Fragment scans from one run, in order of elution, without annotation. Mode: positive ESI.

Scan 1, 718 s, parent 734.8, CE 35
mz_array = [333.0,598.9,620.0,620.9,640.2,640.9,715.7,716.9,717.8,735.0];
intensity_array = [48.6,16.7,14.0,16.5,5.5,12.3,16.5,100.0,5.3,39.4];

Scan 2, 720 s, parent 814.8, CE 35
mz_array = [679.9,681.0,701.9,703.0,720.8,722.1,722.9,740.6,797.7,798.9];
intensity_array = [12.7,26.8,30.5,69.5,38.4,23.1,100.0,37.4,12.0,33.2];

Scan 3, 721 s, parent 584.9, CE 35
mz_array = [451.0,454.8,472.0,473.0,490.8,492.3,493.0,568.0,568.9,569.9];
intensity_array = [5.6,4.3,7.1,17.6,5.2,42.1,100.0,17.0,67.5,4.2];

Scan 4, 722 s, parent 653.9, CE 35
mz_array = [517.0,538.9,540.0,557.1,557.8,559.0,559.9,634.9,635.8,636.9];
intensity_array = [45.9,51.1,77.2,23.1,20.5,79.0,92.4,71.3,100.0,51.7];

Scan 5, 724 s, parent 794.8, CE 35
mz_array = [295.0,525.1,660.8,682.0,682.9,700.8,702.0,702.9,778.3,779.0];
intensity_array = [19.4,15.7,100.0,13.3,48.1,13.1,5.7,17.9,11.9,23.5];

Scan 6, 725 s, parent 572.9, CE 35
mz_array = [437.1,458.3,459.0,478.1,479.1,553.0,554.8,555.9,572.5,573.1];
intensity_array = [9.4,18.8,62.1,4.5,26.1,5.2,100.0,8.9,8.1,7.9];

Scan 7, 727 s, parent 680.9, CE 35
mz_array = [492.9,544.9,566.1,566.9,587.0,662.2,663.0];
intensity_array = [7.0,15.4,5.1,4.7,100.0,5.6,10.3];

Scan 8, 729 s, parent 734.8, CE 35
mz_array = [333.0,599.0,620.0,621.0,639.8,641.0,715.2,716.3,717.0,735.0];
intensity_array = [69.8,20.2,12.3,30.4,8.3,31.1,5.5,61.2,100.0,75.6];

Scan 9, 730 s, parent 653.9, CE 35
mz_array = [403.2,522.7,538.9,540.0,558.0,558.9,559.9,635.0,635.9,636.8];
intensity_array = [17.7,14.9,70.1,61.3,28.9,27.0,39.4,58.7,100.0,41.3];

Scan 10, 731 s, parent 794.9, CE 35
mz_array = [295.0,524.9,660.3,660.9,682.7,700.4,701.2,703.0,760.9,778.8];
intensity_array = [30.1,26.3,12.6,100.0,98.7,12.9,6.4,16.6,6.2,26.8];

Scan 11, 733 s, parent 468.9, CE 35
mz_array = [333.1,355.0,373.2,374.9,426.7,449.3,450.9,452.0,468.8];
intensity_array = [11.5,9.3,3.9,24.1,4.6,12.6,100.0,5.1,20.9];

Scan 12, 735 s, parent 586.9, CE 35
mz_array = [451.1,472.0,473.0,491.1,492.2,493.0,510.8,568.4,569.0,586.8];
intensity_array = [7.7,4.5,15.6,5.8,16.7,100.0,4.8,25.0,43.3,13.9];

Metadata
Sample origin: Homo sapiens
Instrument: Thermo LTQ XL
Study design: In-gel proteomic characterization of pooled exercise-induced sweat to deepen coverage of the sweat protein content. Pooled sweat was separated on two SDS-PAGE gels with different loading (peptide-based vs protein-based), and gel slices were analysed.
Material: sweat
Treatment: exercise on treadmill
Fraction: gel slice I
Method: gel loaded with 2ug_Protein
Run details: chromatography: Reversed phase; Easy-Spray PepMap 50µm x 150µm, 100Å, 2µm
Project: The in-gel proteomic characterization of exercise-induced sweat - (part III)
